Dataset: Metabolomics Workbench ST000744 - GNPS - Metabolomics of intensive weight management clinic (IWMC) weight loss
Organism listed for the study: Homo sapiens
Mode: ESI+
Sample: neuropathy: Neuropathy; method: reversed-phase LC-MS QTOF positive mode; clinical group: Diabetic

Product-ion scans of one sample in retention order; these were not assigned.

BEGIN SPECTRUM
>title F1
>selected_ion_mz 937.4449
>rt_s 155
(301.1415,33)|(659.2902,88)|(937.4440,100)
END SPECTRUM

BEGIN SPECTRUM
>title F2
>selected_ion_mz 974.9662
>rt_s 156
(581.2433,14)|(582.2517,3)|(637.3072,100)|(638.3139,19)|(654.3317,20)|(655.3397,4)|
(659.2889,75)|(660.2892,11)|(966.4454,4)|(974.9618,79)
END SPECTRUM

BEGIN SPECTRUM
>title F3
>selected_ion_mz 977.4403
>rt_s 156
(659.2882,91)|(659.7971,4)|(660.2966,15)|(974.3257,3)|(977.4386,100)
END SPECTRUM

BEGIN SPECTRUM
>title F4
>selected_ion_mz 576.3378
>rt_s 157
(119.0866,11)|(133.0665,6)|(263.1302,4)|(280.1647,4)|(280.2417,10)|(397.1916,4)|
(397.2089,9)|(411.1881,5)|(443.3735,5)|(462.3672,9)|(462.3781,6)|(522.4359,5)|
(522.4581,4)|(531.2783,55)|(540.4538,14)|(558.4611,45)|(559.4438,4)|(576.3349,100)
END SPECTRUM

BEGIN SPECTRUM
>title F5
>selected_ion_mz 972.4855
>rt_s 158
(581.2430,15)|(637.3066,100)|(638.3112,19)|(654.3326,37)|(655.3361,6)|(972.4832,28)
END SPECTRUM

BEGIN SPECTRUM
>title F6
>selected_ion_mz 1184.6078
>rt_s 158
(397.2000,5)|(531.2750,100)|(548.3006,13)|(637.3054,11)|(654.3334,4)|(1184.6049,62)
END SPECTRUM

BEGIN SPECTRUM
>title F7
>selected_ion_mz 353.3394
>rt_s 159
(74.0975,17)|(75.1012,10)|(97.1111,6)|(109.1030,5)|(123.1182,7)|(127.0889,8)|
(127.1155,3)|(137.1257,3)|(149.1314,3)|(151.1514,3)|(156.0985,3)|(265.1645,5)|
(270.1116,6)|(275.2742,4)|(306.2857,3)|(321.2972,4)|(335.2915,5)|(353.3393,100)
END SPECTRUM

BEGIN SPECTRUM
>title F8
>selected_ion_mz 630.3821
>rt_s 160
(100.1116,8)|(119.0840,6)|(133.0658,2)|(263.1339,3)|(355.0700,3)|(397.2071,5)|
(411.1807,3)|(531.2766,37)|(595.4261,4)|(612.3990,2)|(630.3793,100)
END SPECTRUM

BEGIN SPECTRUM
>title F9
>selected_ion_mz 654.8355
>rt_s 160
(337.0249,5)|(393.0862,4)|(525.1819,13)|(526.1846,7)|(581.2449,44)|(582.2485,31)|
(637.3076,82)|(638.3118,100)
END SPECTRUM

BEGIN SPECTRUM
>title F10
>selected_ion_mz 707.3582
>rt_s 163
(71.0609,10)|(177.0992,1)|(177.1509,1)|(184.0770,2)|(317.1221,5)|(429.2392,11)|
(429.2693,1)|(532.3068,3)|(541.0927,2)|(553.2397,3)|(587.1763,1)|(587.3696,4)|
(603.3090,3)|(647.2174,3)|(647.3144,5)|(647.4437,3)|(647.4706,2)|(707.3641,100)
END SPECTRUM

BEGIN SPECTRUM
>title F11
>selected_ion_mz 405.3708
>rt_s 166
(59.0624,19)|(95.0836,1)|(301.1367,2)|(346.0180,2)|(347.2267,2)|(387.3234,1)|
(387.3406,1)|(388.1878,2)|(388.3309,1)|(405.3686,100)
END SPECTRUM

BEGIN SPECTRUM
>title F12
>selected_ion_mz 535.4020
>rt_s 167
(59.0626,3)|(89.0581,3)|(120.0883,3)|(133.0859,2)|(177.1101,2)|(177.1175,2)|
(195.1267,2)|(313.3065,3)|(319.1982,2)|(406.2497,4)|(453.2597,2)|(499.4462,5)|
(517.4366,4)|(518.4420,4)|(526.8830,10)|(526.9071,6)|(527.3741,2)|(535.3971,100)
END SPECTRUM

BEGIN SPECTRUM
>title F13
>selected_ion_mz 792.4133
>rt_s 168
(119.0872,5)|(133.0671,2)|(177.0917,10)|(209.1403,1)|(261.1248,5)|(369.1399,1)|
(387.1546,2)|(447.2096,3)|(447.2279,5)|(507.2152,1)|(507.2388,9)|(521.2224,2)|
(623.3099,2)|(641.3149,28)|(775.3439,2)|(775.3845,10)|(775.4219,3)|(792.4112,100)
END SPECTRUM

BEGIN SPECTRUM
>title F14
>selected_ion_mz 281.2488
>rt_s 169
(121.0282,5)|(122.0304,4)|(123.0340,4)|(149.0224,50)|(150.0265,86)|(151.0275,100)|
(205.0820,4)|(206.0951,6)|(207.0913,18)|(281.2483,5)
END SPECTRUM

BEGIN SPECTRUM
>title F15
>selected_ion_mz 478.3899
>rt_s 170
(59.0624,5)|(88.0756,3)|(88.1131,82)|(167.9962,5)|(346.3066,3)|(346.3226,5)|
(425.3557,2)|(443.3495,8)|(461.3596,8)|(478.3952,100)
END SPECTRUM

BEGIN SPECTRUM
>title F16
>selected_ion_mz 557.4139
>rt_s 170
(133.0828,4)|(159.0793,11)|(160.0835,7)|(175.0128,4)|(219.1739,3)|(221.1424,3)|
(231.0765,4)|(484.1923,10)|(521.4339,3)|(540.2625,100)|(548.9006,12)|(549.4066,3)|
(557.4189,59)
END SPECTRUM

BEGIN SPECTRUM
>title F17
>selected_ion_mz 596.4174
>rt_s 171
(137.0580,8)|(279.2325,7)|(318.1172,3)|(391.3604,3)|(403.3583,49)|(445.3041,10)|
(525.4636,5)|(538.3806,4)|(543.3766,11)|(543.4766,22)|(561.4871,100)|(578.4849,13)|
(579.3706,4)|(579.4986,28)|(596.4229,99)
END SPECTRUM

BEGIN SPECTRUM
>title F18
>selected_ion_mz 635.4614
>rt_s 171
(59.0623,1)|(337.2079,1)|(353.1981,1)|(355.2160,7)|(532.3028,1)|(553.2207,1)|
(553.2595,2)|(599.4860,1)|(618.1892,1)|(618.4409,1)|(633.4276,1)|(635.4615,100)
END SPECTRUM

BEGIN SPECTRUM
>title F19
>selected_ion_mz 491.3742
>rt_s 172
(89.0582,5)|(100.1113,5)|(133.0913,3)|(169.2020,2)|(177.1104,11)|(221.1423,2)|
(362.1765,7)|(362.2280,4)|(418.2590,3)|(435.1693,5)|(474.2874,2)|(474.3504,3)|
(482.8442,12)|(482.8661,20)|(482.8860,3)|(483.3506,3)|(483.3673,5)|(491.3768,100)
END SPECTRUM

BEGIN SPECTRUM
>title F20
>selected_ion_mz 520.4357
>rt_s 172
(133.0874,9)|(137.1289,6)|(184.0695,5)|(223.1671,9)|(239.1599,15)|(240.1643,19)|
(251.2031,13)|(279.2287,30)|(304.2339,7)|(389.3348,10)|(405.2956,6)|(467.3736,24)|
(467.4029,13)|(485.3950,42)|(485.4079,10)|(485.4313,5)|(503.3079,7)|(503.4145,100)
END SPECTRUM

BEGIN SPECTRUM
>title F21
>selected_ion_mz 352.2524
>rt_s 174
(59.0628,4)|(74.0966,100)|(205.0840,7)|(279.0856,4)|(335.2370,8)|(335.2850,31)
END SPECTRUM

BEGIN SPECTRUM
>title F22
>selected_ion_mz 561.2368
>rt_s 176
(59.0647,1)|(265.2183,1)|(279.2221,1)|(405.3716,1)|(417.3652,1)|(433.3897,1)|
(449.3681,2)|(457.0007,1)|(525.4554,2)|(543.4366,1)|(543.4706,3)|(543.4967,2)|
(544.4720,1)|(559.4282,1)|(561.2399,100)
END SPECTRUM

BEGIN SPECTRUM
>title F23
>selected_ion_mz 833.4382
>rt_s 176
(133.0848,1)|(177.1157,3)|(184.0799,1)|(302.1491,2)|(553.2278,1)|(553.2582,10)|
(554.2597,19)|(555.2587,30)|(771.4106,1)|(773.3033,1)|(773.3602,3)|(773.4603,2)|
(815.5701,2)|(815.5943,1)|(815.6246,2)|(816.6050,5)|(816.6212,3)|(833.4384,100)
END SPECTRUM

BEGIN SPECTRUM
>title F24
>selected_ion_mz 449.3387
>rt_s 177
(59.0618,33)|(88.1127,1)|(333.2454,3)|(403.3618,4)|(413.3643,3)|(431.3270,5)|
(431.3514,6)|(432.2684,3)|(449.3440,100)
END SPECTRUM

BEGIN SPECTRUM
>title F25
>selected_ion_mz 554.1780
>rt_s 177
(207.0331,9)|(223.0630,20)|(266.9997,16)|(281.0535,18)|(297.0803,7)|(341.0171,4)|
(355.0712,67)|(371.1010,100)|(420.1874,3)|(519.1414,4)|(537.1597,8)|(537.4361,14)|
(554.1747,25)
END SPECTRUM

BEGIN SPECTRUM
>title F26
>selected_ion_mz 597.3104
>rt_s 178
(59.0634,7)|(263.2341,2)|(281.2428,10)|(299.2535,3)|(301.1376,3)|(317.2671,6)|
(445.2812,3)|(526.4733,9)|(537.2867,7)|(544.4412,3)|(544.4818,11)|(561.4737,3)|
(561.5013,5)|(562.4904,32)|(579.4741,5)|(579.5035,19)|(580.4966,12)|(597.3110,100)
END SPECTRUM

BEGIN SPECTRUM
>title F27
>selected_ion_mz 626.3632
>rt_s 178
(88.1121,12)|(167.0664,2)|(433.3587,1)|(433.3779,3)|(506.3877,4)|(537.4343,1)|
(566.3555,1)|(573.5022,8)|(591.4651,6)|(591.5256,3)|(609.4131,3)|(609.4794,1)|
(609.5107,1)|(626.3646,100)
END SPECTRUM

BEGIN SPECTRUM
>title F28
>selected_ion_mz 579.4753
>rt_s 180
(301.1414,100)|(561.4885,10)
END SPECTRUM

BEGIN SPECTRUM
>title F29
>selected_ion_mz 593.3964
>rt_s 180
(59.0635,5)|(164.9245,2)|(279.2311,4)|(440.3765,3)|(473.3494,3)|(522.4503,4)|
(540.4470,13)|(557.4530,4)|(558.4609,48)|(575.4494,5)|(575.4728,7)|(576.3031,4)|
(576.4695,73)|(593.4019,100)
END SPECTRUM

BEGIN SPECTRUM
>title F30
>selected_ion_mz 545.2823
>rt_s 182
(165.0315,4)|(183.0395,11)|(229.0034,23)|(379.1145,10)|(435.1682,100)|(545.2833,59)
END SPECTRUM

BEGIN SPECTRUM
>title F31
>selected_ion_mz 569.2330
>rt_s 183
(164.9228,1)|(191.1802,1)|(279.2259,1)|(418.3573,1)|(418.3833,1)|(498.4352,2)|
(498.4560,2)|(507.2129,1)|(516.4457,4)|(516.4668,2)|(516.4891,1)|(534.4583,8)|
(534.4708,4)|(551.4722,3)|(552.3264,1)|(552.4466,1)|(552.4744,13)|(569.2313,100)
END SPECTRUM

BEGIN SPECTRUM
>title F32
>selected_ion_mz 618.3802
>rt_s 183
(88.0774,6)|(88.1123,100)|(119.0841,7)|(184.0719,4)|(229.0073,7)|(337.2431,18)|
(338.2366,21)|(531.2652,4)|(531.2766,13)|(531.2868,6)|(559.1775,14)|(583.4901,6)|
(601.5266,5)
END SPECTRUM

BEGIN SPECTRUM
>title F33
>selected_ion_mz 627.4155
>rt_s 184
(219.1732,69)|(301.1334,3)|(433.3636,5)|(434.3718,8)|(567.4045,3)|(610.3973,14)|
(627.4184,100)
END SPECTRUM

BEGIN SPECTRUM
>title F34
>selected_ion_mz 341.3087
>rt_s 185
(59.0622,80)|(69.0689,8)|(85.0718,9)|(102.0900,12)|(123.1150,7)|(166.0861,10)|
(194.9205,7)|(229.0450,38)|(236.9893,13)|(240.1635,6)|(247.0520,10)|(263.2414,28)|
(265.0679,6)|(281.2479,25)|(299.2534,8)|(301.1418,100)|(323.2242,59)|(341.3108,94)
END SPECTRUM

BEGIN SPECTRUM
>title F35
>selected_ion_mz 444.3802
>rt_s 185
(59.0614,15)|(301.1428,5)|(309.2101,13)|(310.2137,43)|(323.2295,17)|(324.2319,44)|
(341.2282,3)|(363.2962,8)|(381.3672,14)|(381.3897,3)|(384.2505,17)|(395.3261,15)|
(409.2893,7)|(409.3705,14)|(427.3115,4)|(427.3436,6)|(427.3873,16)|(444.3846,100)
END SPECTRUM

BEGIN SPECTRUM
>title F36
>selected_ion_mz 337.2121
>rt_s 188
(59.0621,100)|(201.0426,5)|(279.0909,7)|(337.2123,65)
END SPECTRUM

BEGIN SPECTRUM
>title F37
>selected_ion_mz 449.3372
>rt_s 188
(59.0619,61)|(104.9909,11)|(147.0177,4)|(243.0198,11)|(307.2499,9)|(315.2274,11)|
(361.1054,3)|(367.2828,100)|(389.2632,50)|(417.1621,5)
END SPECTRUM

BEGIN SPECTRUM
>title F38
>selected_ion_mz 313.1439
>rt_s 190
(65.0411,4)|(91.0541,74)|(121.0262,5)|(149.0225,100)|(205.0858,36)|(239.0647,4)|
(271.2692,4)|(281.2427,5)
END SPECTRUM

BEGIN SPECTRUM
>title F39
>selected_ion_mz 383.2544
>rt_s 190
(301.1429,5)|(323.2258,96)|(341.2404,4)|(383.2549,100)
END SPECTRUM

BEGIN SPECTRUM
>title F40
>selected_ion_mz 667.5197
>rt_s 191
(309.2109,15)|(323.2246,12)|(327.2205,1)|(383.2480,3)|(607.5008,13)|(667.5204,100)
END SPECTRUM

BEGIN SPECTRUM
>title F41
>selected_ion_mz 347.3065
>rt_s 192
(59.0608,4)|(81.0694,5)|(85.1013,9)|(98.9864,4)|(254.2569,3)|(255.2609,13)|
(269.9688,4)|(327.3040,5)|(329.2924,100)|(329.9612,4)|(330.0035,7)
END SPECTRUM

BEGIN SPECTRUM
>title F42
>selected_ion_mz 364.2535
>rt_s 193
(253.2532,5)|(254.2541,7)|(255.2610,11)|(323.2256,100)|(327.2789,4)|(327.2940,4)|
(328.2943,7)|(329.2942,89)|(341.2377,7)|(347.3074,77)|(364.2535,9)
END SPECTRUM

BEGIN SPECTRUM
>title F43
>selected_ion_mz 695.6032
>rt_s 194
(59.0606,5)|(350.3025,5)|(351.3077,100)|(580.5372,36)|(635.4548,9)|(635.5048,4)|
(695.5998,55)
END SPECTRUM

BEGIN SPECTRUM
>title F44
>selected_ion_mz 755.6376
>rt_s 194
(59.0638,5)|(329.2420,8)|(411.2264,2)|(411.2474,7)|(411.2712,2)|(695.5137,8)|
(695.5422,2)|(695.5627,2)|(717.3808,3)|(755.6323,100)
END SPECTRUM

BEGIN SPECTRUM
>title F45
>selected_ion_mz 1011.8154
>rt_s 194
(309.2041,3)|(401.2546,3)|(635.4949,3)|(667.5191,61)|(727.5328,5)|(951.7324,2)|
(1011.8171,100)
END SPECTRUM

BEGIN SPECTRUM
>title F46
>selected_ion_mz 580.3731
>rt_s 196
(219.1748,9)|(301.1412,100)|(302.1441,89)|(527.4739,4)|(545.4842,6)|(562.4948,12)|
(563.3678,3)|(563.4949,4)
END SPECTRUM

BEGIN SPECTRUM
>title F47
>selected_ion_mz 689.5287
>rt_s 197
(329.2473,4)|(392.2829,3)|(405.2328,6)|(411.2445,5)|(629.4802,100)|(672.5269,3)|
(689.5193,53)
END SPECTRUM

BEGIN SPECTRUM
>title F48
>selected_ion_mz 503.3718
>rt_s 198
(88.1107,1)|(301.1414,1)|(309.2090,3)|(323.2246,23)|(341.2441,1)|(382.2743,1)|
(383.2495,11)|(443.2135,1)|(443.2690,8)|(443.2998,2)|(443.3535,1)|(459.1581,1)|
(459.3612,1)|(485.3573,3)|(503.3718,100)
END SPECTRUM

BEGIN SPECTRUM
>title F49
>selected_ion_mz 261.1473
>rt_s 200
(98.9752,100)|(99.9799,65)|(140.0030,50)|(140.9846,14)|(141.0032,14)|(141.0374,23)|
(159.0328,44)|(160.0009,22)|(160.0328,24)|(201.0646,38)|(202.1247,11)|(226.1440,12)
END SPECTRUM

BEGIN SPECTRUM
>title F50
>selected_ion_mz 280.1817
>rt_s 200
(121.0282,5)|(122.0313,4)|(149.0231,100)|(150.0264,100)|(205.0852,6)|(206.0896,18)
END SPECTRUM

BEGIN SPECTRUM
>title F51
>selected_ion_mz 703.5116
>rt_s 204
(89.0611,1)|(133.0867,2)|(177.1118,2)|(184.0728,2)|(221.1391,1)|(301.1407,11)|
(425.3180,5)|(425.3404,1)|(616.1602,1)|(643.3171,1)|(643.4452,1)|(661.3240,1)|
(662.2914,3)|(686.3691,1)|(694.9951,8)|(695.4987,3)|(701.2728,1)|(703.5075,100)
END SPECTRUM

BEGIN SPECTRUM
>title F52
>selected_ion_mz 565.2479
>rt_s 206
(59.0638,7)|(215.1484,11)|(223.0397,3)|(223.0559,20)|(279.1030,3)|(279.1206,5)|
(335.1719,19)|(453.1063,9)|(504.9809,5)|(505.2379,5)|(509.1802,42)|(509.2012,3)|
(519.4391,9)|(529.4387,5)|(529.4955,12)|(547.5157,14)|(548.3351,7)|(565.2415,100)
END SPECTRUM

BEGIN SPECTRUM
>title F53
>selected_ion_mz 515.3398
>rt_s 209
(59.0631,1)|(125.1060,4)|(231.1010,2)|(237.0842,1)|(301.1419,3)|(303.2704,2)|
(318.3292,2)|(336.3261,1)|(336.3486,1)|(413.2652,4)|(414.2642,2)|(453.3351,13)|
(455.3166,3)|(471.3459,23)|(480.3943,1)|(497.4529,2)|(498.4196,1)|(515.3358,100)
END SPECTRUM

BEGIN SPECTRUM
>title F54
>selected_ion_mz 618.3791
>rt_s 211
(88.1124,14)|(441.3180,2)|(500.1582,1)|(531.2643,1)|(531.2849,1)|(545.1541,1)|
(558.1686,1)|(558.3688,1)|(559.1592,3)|(559.1970,1)|(600.4862,1)|(601.4733,1)|
(603.1988,1)|(609.9099,1)|(609.9400,1)|(616.4195,1)|(616.4867,1)|(618.3752,100)
END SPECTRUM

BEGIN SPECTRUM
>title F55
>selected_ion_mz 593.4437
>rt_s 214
(89.0599,3)|(133.0852,4)|(177.1118,3)|(199.1236,1)|(221.1356,2)|(265.1655,1)|
(341.3413,2)|(353.2179,1)|(450.2752,1)|(458.7863,1)|(558.4604,1)|(575.4783,1)|
(576.3560,2)|(576.4669,2)|(584.9288,18)|(585.4285,5)|(591.3560,1)|(593.4412,100)
END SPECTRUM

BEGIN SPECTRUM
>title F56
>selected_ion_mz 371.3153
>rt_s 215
(55.0576,8)|(59.0630,29)|(71.0848,8)|(101.0562,5)|(111.0428,21)|(113.1336,3)|
(129.0534,71)|(147.0645,16)|(241.1724,17)|(259.1806,19)|(259.1959,4)|(268.9823,11)|
(325.3320,7)|(326.3263,5)|(326.3370,17)|(354.3187,5)|(354.3554,3)|(371.3199,100)
END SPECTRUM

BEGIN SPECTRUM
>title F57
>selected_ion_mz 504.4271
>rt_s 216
(88.1110,3)|(133.0631,6)|(149.0264,13)|(165.0909,8)|(167.0344,4)|(279.1663,4)|
(391.2803,20)|(428.3632,100)|(443.9969,4)|(446.3543,11)|(446.3741,22)|(469.3412,9)|
(469.3640,3)|(504.4261,47)
END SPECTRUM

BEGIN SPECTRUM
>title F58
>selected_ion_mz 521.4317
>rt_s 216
(59.0648,14)|(129.0992,1)|(184.0763,5)|(445.3571,3)|(461.3245,4)|(504.3300,8)|
(521.4304,100)
END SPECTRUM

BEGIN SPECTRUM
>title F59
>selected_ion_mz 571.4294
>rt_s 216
(89.0596,3)|(117.0894,1)|(133.0849,5)|(177.1125,4)|(221.1337,2)|(341.3428,2)|
(353.2159,2)|(397.2464,1)|(413.2683,4)|(428.2618,2)|(436.7761,1)|(490.4932,1)|
(500.4512,1)|(518.4683,1)|(562.9164,24)|(563.4209,4)|(569.5945,1)|(571.4297,100)
END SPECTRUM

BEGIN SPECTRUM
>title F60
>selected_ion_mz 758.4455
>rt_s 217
(88.1131,5)|(184.0723,28)|(281.0497,1)|(383.2363,2)|(383.2682,2)|(414.2544,2)|
(509.3824,1)|(636.7476,1)|(654.2269,2)|(698.1818,2)|(723.5539,7)|(727.2642,2)|
(740.5743,2)|(741.5272,2)|(758.4494,100)
END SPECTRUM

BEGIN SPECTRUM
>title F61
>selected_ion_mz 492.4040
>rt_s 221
(102.1277,100)|(149.0248,3)|(492.4037,83)
END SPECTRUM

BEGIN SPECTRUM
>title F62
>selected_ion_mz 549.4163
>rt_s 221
(71.0876,2)|(89.0602,4)|(133.0840,5)|(177.1097,5)|(204.9828,2)|(221.1317,2)|
(317.1057,7)|(335.1202,2)|(341.3435,2)|(385.3680,2)|(406.2437,5)|(489.2494,18)|
(507.2551,2)|(532.2742,5)|(532.4462,3)|(540.9037,29)|(541.4150,2)|(549.4175,100)
END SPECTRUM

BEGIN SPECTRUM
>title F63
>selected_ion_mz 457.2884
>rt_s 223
(88.1123,3)|(155.0215,4)|(155.0361,4)|(173.0408,4)|(180.9746,12)|(289.1016,15)|
(337.2426,18)|(345.1510,4)|(345.1694,21)|(355.2614,5)|(397.2859,40)|(397.3242,4)|
(401.2238,96)|(415.2707,4)|(416.2772,5)|(440.2518,10)|(440.3644,10)|(457.2847,100)
END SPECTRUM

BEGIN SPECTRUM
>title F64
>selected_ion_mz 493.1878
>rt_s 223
(60.0846,3)|(102.1275,70)|(103.0874,12)|(103.1316,21)|(117.0098,10)|(291.1102,6)|
(368.9029,3)|(373.1495,3)|(392.2998,7)|(457.3515,4)|(463.1824,49)|(475.4091,3)|
(493.1924,100)
END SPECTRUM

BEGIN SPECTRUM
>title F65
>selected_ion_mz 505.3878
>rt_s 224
(59.0620,5)|(89.0581,6)|(133.0854,7)|(177.1072,6)|(221.1375,3)|(265.1637,4)|
(341.3433,4)|(362.2192,5)|(362.7358,3)|(370.7330,4)|(415.2538,2)|(447.3951,5)|
(459.2762,3)|(488.3553,2)|(496.8772,46)|(497.3734,12)|(503.3070,2)|(505.3904,100)
END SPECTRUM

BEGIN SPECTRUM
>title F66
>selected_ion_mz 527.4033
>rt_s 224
(59.0646,1)|(89.0598,5)|(133.0870,6)|(161.1164,2)|(177.1089,3)|(199.1297,1)|
(221.1356,4)|(243.1521,1)|(255.2273,1)|(341.3416,3)|(353.2212,3)|(384.2319,6)|
(392.7448,5)|(518.8860,36)|(519.3843,2)|(519.3983,2)|(525.7250,3)|(527.4030,100)
END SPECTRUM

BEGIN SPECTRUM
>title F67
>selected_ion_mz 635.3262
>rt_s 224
(59.0665,1)|(163.1078,4)|(215.1438,1)|(219.1798,5)|(223.0492,1)|(271.2104,3)|
(279.1195,1)|(297.1235,1)|(335.1701,1)|(361.0923,2)|(411.0734,1)|(467.1396,8)|
(523.2006,19)|(575.2226,1)|(579.2609,14)|(579.2829,5)|(618.4204,1)|(635.3296,100)
END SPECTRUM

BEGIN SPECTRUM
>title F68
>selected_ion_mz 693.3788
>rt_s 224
(59.0614,3)|(59.0677,1)|(301.1404,5)|(302.1428,5)|(303.1527,3)|(347.2451,2)|
(413.2671,7)|(414.2674,12)|(415.2747,12)|(633.1826,2)|(691.2145,2)|(693.3852,100)
END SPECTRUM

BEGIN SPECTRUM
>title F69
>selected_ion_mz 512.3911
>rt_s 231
(155.0688,7)|(317.3208,7)|(323.3308,11)|(327.2041,18)|(335.3333,13)|(363.3248,10)|
(379.3586,47)|(389.3431,11)|(403.3611,8)|(407.3566,12)|(417.3375,9)|(421.3708,100)|
(431.3504,16)|(433.3685,9)|(449.3648,41)|(467.3724,64)|(477.3643,68)|(495.3708,91)
END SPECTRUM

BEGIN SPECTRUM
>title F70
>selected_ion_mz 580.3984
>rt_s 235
(119.0851,32)|(301.1389,50)|(302.1440,51)|(429.2964,7)|(443.2816,5)|(544.4710,3)|
(562.4805,3)|(562.5061,6)|(563.3734,100)|(563.4816,4)|(580.4017,95)
END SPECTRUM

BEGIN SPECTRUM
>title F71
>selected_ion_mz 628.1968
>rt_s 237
(207.0312,7)|(223.0634,24)|(241.0741,4)|(266.9983,18)|(281.0517,17)|(297.0781,8)|
(341.0191,18)|(355.0699,85)|(371.1018,100)|(429.0906,18)|(445.1210,24)|(593.1541,8)|
(611.1659,7)|(611.2875,5)|(628.1962,83)
END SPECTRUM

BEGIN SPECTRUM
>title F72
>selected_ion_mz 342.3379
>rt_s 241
(255.2319,3)|(301.1406,100)|(307.2988,6)|(325.3098,37)|(342.3375,13)
END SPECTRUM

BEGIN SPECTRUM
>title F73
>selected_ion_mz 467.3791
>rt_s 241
(59.0631,100)|(95.0833,25)|(102.1299,6)|(149.0303,16)|(149.1351,23)|(239.2323,20)|
(301.1393,22)|(391.2888,25)|(407.3989,52)|(409.2256,39)|(431.4131,40)|(449.3944,81)|
(449.4355,14)|(450.2632,27)|(450.3493,54)
END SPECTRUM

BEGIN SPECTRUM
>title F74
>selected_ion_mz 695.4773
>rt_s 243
(219.1742,14)|(489.1877,6)|(579.5372,5)|(580.5377,100)|(678.4582,10)|(695.4741,29)
END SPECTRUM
